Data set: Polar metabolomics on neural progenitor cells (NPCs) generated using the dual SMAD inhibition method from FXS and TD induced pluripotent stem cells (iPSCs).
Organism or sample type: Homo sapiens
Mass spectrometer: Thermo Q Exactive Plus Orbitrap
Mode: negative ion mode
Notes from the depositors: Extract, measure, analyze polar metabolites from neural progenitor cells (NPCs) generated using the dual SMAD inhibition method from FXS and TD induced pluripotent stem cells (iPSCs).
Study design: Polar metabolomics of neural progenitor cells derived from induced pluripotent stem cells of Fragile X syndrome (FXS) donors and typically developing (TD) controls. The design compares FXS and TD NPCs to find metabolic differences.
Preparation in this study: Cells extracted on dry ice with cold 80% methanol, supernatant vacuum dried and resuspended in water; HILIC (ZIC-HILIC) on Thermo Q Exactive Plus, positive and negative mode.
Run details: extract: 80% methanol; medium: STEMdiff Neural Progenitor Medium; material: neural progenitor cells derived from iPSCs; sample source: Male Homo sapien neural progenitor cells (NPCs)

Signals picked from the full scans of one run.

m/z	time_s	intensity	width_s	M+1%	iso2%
94.003	764	6.1e5	16	-	-
129.029	764	1.9e5	13	-	-
156.040	764	1.7e5	36	-	-
127.014	764	1.7e5	14	-	-
125.071	764	1.3e5	23	-	-
139.061	764	1.3e5	6	-	-
78.958	766	1.1e6	169	-	-
258.921	766	1.7e5	184	-	-
145.097	767	1.1e6	24	-	-
319.064	767	1.4e5	29	-	-
216.928	769	2.3e5	36	-	-
118.950	770	1.7e5	195	-	-
174.946	771	3.1e5	99	-	-
194.946	773	1.4e5	16	-	-
198.953	774	2.0e5	306	-	-
172.051	779	2.1e5	43	-	-
147.055	779	2.1e5	19	-	-
215.057	779	1.4e5	29	-	-
158.054	779	1.3e5	34	-	-
123.038	780	1.2e5	26	-	-
117.019	783	3.2e5	20	-	-
180.040	783	2.3e5	10	-	-
212.057	783	2.0e5	20	-	-
170.046	783	1.7e5	16	-	-
201.089	783	1.6e5	27	-	-
178.072	783	1.5e5	43	-	-
108.032	783	1.5e5	29	-	-
76.987	783	1.4e5	46	-	-
118.003	783	1.4e5	27	-	-
112.003	783	1.3e5	13	-	-
119.035	783	1.3e5	56	-	-
182.046	784	1.3e5	24	-	-
178.059	786	2.9e5	20	-	-
146.045	786	1.6e5	43	-	-
293.063	786	4.4e5	22	-	-
213.084	787	2.6e5	23	-	-
156.077	787	2.1e5	24	-	-
72.992	787	1.4e5	47	-	-
391.180	787	1.3e5	15	-	-
306.077	789	8.9e5	49	12	-
369.198	789	5.2e5	15	-	-
232.924	789	5.1e5	39	-	-
347.216	789	1.5e5	14	10	-
174.101	789	1.5e5	21	-	-
195.085	790	1.1e6	26	7	-
235.079	790	3.4e5	24	-	-
117.019	790	3.2e5	7	-	-
174.954	790	2.7e5	40	-	-
271.081	790	2.3e5	20	-	-
132.038	790	1.6e5	20	-	-
315.045	790	1.6e5	26	-	-
173.956	792	3.6e5	47	-	-
107.036	792	2.1e5	7	-	-
117.054	792	1.3e5	14	-	-
253.077	792	1.7e5	24	-	-
301.051	793	1.6e5	27	-	-
76.969	794	9.9e5	185	-	-
109.003	794	1.2e5	27	-	-
170.996	799	2.1e5	216	-	-
182.963	802	1.5e5	115	-	-
109.003	802	1.3e5	11	-	-
194.905	803	9.8e5	79	-	-
116.927	803	7.8e5	81	-	-
195.905	807	1.6e5	36	-	-
272.884	812	2.0e5	52	-	-
112.936	816	5.2e5	10	-	-
136.961	816	1.4e5	121	-	-
117.019	817	2.9e5	9	-	-
109.003	817	1.8e5	20	-	-
206.068	817	1.6e5	13	-	-
136.948	820	2.4e5	186	-	-
143.035	822	2.1e5	12	-	-
170.046	822	2.1e5	13	-	-
230.068	822	2.0e5	13	-	-
158.054	822	1.5e5	9	-	-
212.057	822	1.5e5	23	-	-
182.046	822	1.4e5	12	-	-
132.038	822	1.4e5	10	-	-
124.014	822	1.3e5	22	-	-
213.089	823	3.7e5	25	-	-
139.014	823	1.6e5	23	-	-
172.070	823	1.5e5	25	-	-
76.987	823	1.5e5	14	-	-
215.093	823	1.4e5	25	-	-
139.061	823	1.4e5	25	-	-
215.068	823	1.3e5	25	-	-
154.086	825	1.4e5	81	-	-
126.055	828	1.3e5	114	-	-
232.084	829	2.8e5	9	-	-
237.089	829	2.6e5	4	-	-
243.100	829	2.5e5	19	5	-
169.051	829	2.4e5	23	-	-
206.068	829	2.1e5	9	-	-
147.055	829	2.0e5	23	-	-
246.100	829	1.6e5	22	-	-
178.072	829	1.6e5	23	-	-
174.030	829	1.6e5	9	-	-
221.068	829	1.6e5	4	-	-
201.089	829	1.5e5	23	-	-
188.082	829	1.4e5	7	-	-
106.036	829	1.4e5	25	-	-
209.067	829	1.4e5	23	-	-
188.046	829	1.4e5	23	-	-
229.073	829	1.3e5	4	-	-
234.100	829	1.3e5	9	-	-
135.038	833	1.3e5	26	-	-
125.071	833	1.3e5	38	-	-
265.148	838	2.3e5	187	-	-
94.003	846	6.4e5	10	-	-
76.003	846	3.0e5	4	-	-
76.987	846	3.0e5	4	-	-
104.024	846	2.9e5	12	-	-
72.992	846	1.9e5	9	-	-
79.029	846	1.5e5	13	-	-
85.003	846	1.5e5	7	-	-
124.014	846	1.4e5	19	-	-
71.012	846	1.3e5	120	-	-
87.019	846	1.3e5	68	-	-
118.003	848	2.2e5	17	-	-
174.041	848	1.5e5	19	-	-
108.032	848	1.4e5	19	-	-
90.008	849	9.7e5	19	-	-
190.061	849	2.9e5	25	-	-
226.073	849	2.6e5	16	-	-
147.055	849	2.5e5	17	-	-
242.105	849	2.4e5	9	-	-
244.084	849	2.4e5	13	-	-
143.035	849	2.2e5	25	-	-
220.084	849	2.1e5	10	-	-
246.100	849	2.0e5	6	-	-
217.084	849	1.6e5	20	-	-
146.046	849	1.5e5	23	-	-
182.046	849	1.5e5	10	-	-
149.082	849	1.4e5	17	-	-
207.052	849	1.4e5	25	-	-
215.057	849	1.4e5	25	-	-
144.019	849	1.3e5	17	-	-
164.057	849	1.3e5	19	-	-
204.052	849	1.3e5	26	-	-
160.070	849	1.2e5	17	-	-
117.020	852	3.8e5	16	-	-
181.072	852	1.4e5	17	-	-
188.046	852	1.3e5	17	-	-
172.051	854	2.2e5	55	-	-
132.038	854	1.6e5	26	-	-
170.046	854	1.5e5	17	-	-
215.093	854	1.5e5	30	-	-
106.048	854	1.4e5	25	-	-
72.992	854	1.3e5	9	-	-
182.963	859	1.4e5	74	-	-
117.020	861	3.6e5	7	-	-
119.043	861	1.3e5	17	-	-
216.052	861	1.3e5	17	-	-
208.934	868	2.4e5	189	-	-
298.914	875	1.4e5	177	-	-
237.091	878	3.7e5	3	-	-
194.939	888	1.4e5	149	-	-
117.020	890	3.2e5	23	-	-
109.003	890	1.7e5	16	-	-
123.038	890	1.6e5	20	-	-
143.045	890	1.4e5	6	-	-
85.003	890	1.4e5	13	-	-
178.072	890	1.4e5	26	-	-
85.039	890	1.3e5	16	-	-
94.003	898	1.2e6	7	-	-
117.019	898	7.2e5	7	-	-
115.014	898	6.1e5	7	-	-
76.003	898	4.9e5	6	-	-
118.003	898	4.0e5	9	-	-
76.987	898	3.7e5	6	-	-
72.992	898	3.1e5	7	-	-
123.038	898	2.9e5	23	-	-
174.041	898	2.9e5	19	-	-
230.068	898	2.6e5	6	-	-
146.046	898	2.5e5	13	-	-
220.083	898	2.5e5	6	-	-
221.068	898	2.2e5	4	-	-
178.072	898	2.2e5	23	-	-
215.068	898	2.0e5	40	-	-
187.073	898	2.0e5	40	-	-
204.052	898	2.0e5	17	-	-
217.084	898	1.9e5	17	-	-
186.041	898	1.8e5	7	-	-
121.003	898	1.8e5	20	-	-
216.052	898	1.8e5	14	-	-
151.069	898	1.8e5	7	-	-
174.030	898	1.8e5	12	-	-
154.025	898	1.7e5	17	-	-
131.043	898	1.7e5	17	-	-
121.059	898	1.6e5	9	-	-
158.054	898	1.6e5	13	-	-
197.057	898	1.5e5	6	-	-
166.025	898	1.5e5	17	-	-
126.055	898	1.5e5	45	-	-
151.025	898	1.3e5	12	-	-
201.041	898	1.3e5	22	-	-
188.065	898	1.3e5	10	-	-
190.081	898	1.3e5	23	-	-
117.019	907	5.0e5	6	-	-
154.959	911	1.3e5	43	-	-
117.019	913	5.0e5	7	-	-
165.066	913	1.3e5	23	-	-
106.043	913	1.3e5	13	-	-
117.019	917	3.4e5	6	-	-
185.111	919	1.3e5	20	-	-
229.084	922	3.5e5	4	-	-
223.073	922	2.2e5	4	-	-
285.111	922	1.7e5	4	-	-
197.082	922	1.6e5	20	-	-
251.105	922	1.5e5	16	-	-
143.045	922	1.5e5	17	-	-
187.098	922	1.4e5	36	-	-
96.019	922	1.4e5	13	-	-
134.054	922	1.4e5	7	-	-
203.068	922	1.3e5	14	-	-
270.111	922	1.2e5	4	-	-
117.020	929	4.1e5	9	-	-
220.083	929	2.7e5	5	-	-
151.069	929	1.5e5	13	-	-
190.081	929	1.3e5	7	-	-
122.054	929	1.3e5	9	-	-
206.056	929	1.3e5	17	-	-
92.013	929	1.3e5	16	-	-
138.018	930	1.3e5	30	-	-
406.903	937	2.8e5	126	-	-
117.020	939	6.5e5	12	-	-
242.105	939	2.8e5	6	-	-
192.041	939	2.2e5	6	-	-
106.048	939	2.1e5	12	-	-
106.036	939	1.9e5	16	-	-
163.025	939	1.8e5	6	-	-
145.040	939	1.7e5	23	-	-
106.043	939	1.7e5	9	-	-
107.060	939	1.6e5	20	-	-
106.043	939	1.5e5	32	-	-
134.054	939	1.4e5	12	-	-
192.052	939	1.4e5	12	-	-
197.057	939	1.3e5	22	-	-
270.111	939	1.3e5	4	-	-
160.070	940	1.7e5	56	-	-
187.081	940	1.4e5	12	-	-
148.014	940	1.3e5	20	-	-
143.045	940	1.3e5	19	-	-
96.959	942	1.4e5	9	-	-
71.012	945	1.3e5	32	-	-
117.019	946	3.5e5	6	-	-
154.959	948	1.4e5	26	-	-
253.084	950	2.7e5	4	-	-
174.041	950	2.4e5	36	-	-
186.066	950	2.0e5	10	-	-
152.082	950	1.5e5	25	-	-
197.057	950	1.5e5	9	-	-
202.062	950	1.5e5	7	-	-
203.068	950	1.4e5	16	-	-
201.041	950	1.4e5	10	-	-
188.082	950	1.3e5	10	-	-
76.969	955	9.2e5	40	-	-
117.019	955	4.3e5	4	-	-
140.977	956	1.6e5	38	-	-
185.111	959	1.4e5	46	-	-
118.008	959	1.2e5	20	-	-
118.003	962	4.2e5	19	-	-
220.083	962	2.9e5	7	-	-
93.044	962	2.1e5	39	-	-
85.003	962	2.1e5	7	-	-
186.041	962	1.9e5	17	-	-
158.054	962	1.8e5	51	-	-
190.081	962	1.7e5	22	-	-
148.014	962	1.6e5	20	-	-
223.083	962	1.5e5	13	-	-
192.052	962	1.5e5	26	-	-
149.071	962	1.4e5	33	-	-
189.089	962	1.3e5	13	-	-
117.019	963	7.7e5	7	-	-
119.035	963	2.5e5	17	-	-
106.036	963	1.9e5	12	-	-
139.061	963	1.8e5	58	-	-
121.003	963	1.8e5	17	-	-
142.061	963	1.5e5	6	-	-
170.056	963	1.4e5	6	-	-
108.032	969	2.0e5	23	-	-
96.019	969	1.4e5	39	-	-
94.992	971	1.2e6	113	-	-
117.019	971	7.6e5	7	-	-
185.046	971	4.6e5	12	-	-
89.013	971	4.1e5	36	-	-
169.051	971	3.7e5	53	-	-
143.035	971	3.6e5	7	-	-
172.051	971	3.6e5	19	-	-
255.100	971	3.5e5	13	-	-
230.104	971	3.5e5	34	-	-
230.068	971	3.3e5	13	-	-
211.073	971	3.3e5	19	-	-
199.073	971	3.2e5	19	-	-
155.035	971	2.7e5	17	-	-
144.019	971	2.5e5	22	-	-
221.068	971	2.5e5	13	-	-
217.084	971	2.3e5	6	-	-
188.046	971	2.3e5	16	-	-
231.088	971	2.3e5	7	-	-
234.099	971	2.2e5	13	-	-
182.046	971	2.2e5	4	-	-
172.070	971	2.0e5	58	-	-
227.105	971	2.0e5	13	-	-
186.066	971	1.9e5	12	-	-
201.041	971	1.9e5	14	-	-
197.082	971	1.9e5	6	-	-
145.040	971	1.8e5	19	-	-
149.082	971	1.8e5	49	-	-
175.025	971	1.8e5	22	-	-
119.043	971	1.8e5	14	-	-
92.013	971	1.8e5	25	-	-
165.030	971	1.8e5	13	-	-
174.030	971	1.7e5	23	-	-
148.070	971	1.7e5	12	-	-
192.088	971	1.7e5	9	-	-
233.104	971	1.6e5	4	-	-
121.059	971	1.6e5	17	-	-
163.025	971	1.5e5	13	-	-
206.057	971	1.5e5	10	-	-
197.057	971	1.5e5	7	-	-
166.025	971	1.4e5	51	-	-
163.069	971	1.4e5	7	-	-
222.078	971	1.4e5	4	-	-
187.098	971	1.3e5	43	-	-
244.120	971	1.3e5	4	-	-
142.061	971	1.3e5	6	-	-
108.027	971	1.3e5	9	-	-
203.076	971	1.3e5	23	-	-
107.060	971	1.3e5	25	-	-
188.082	971	1.3e5	14	-	-
185.057	971	1.3e5	10	-	-
106.048	976	1.5e5	9	-	-
117.019	981	5.0e5	7	-	-
146.046	981	1.8e5	6	-	-
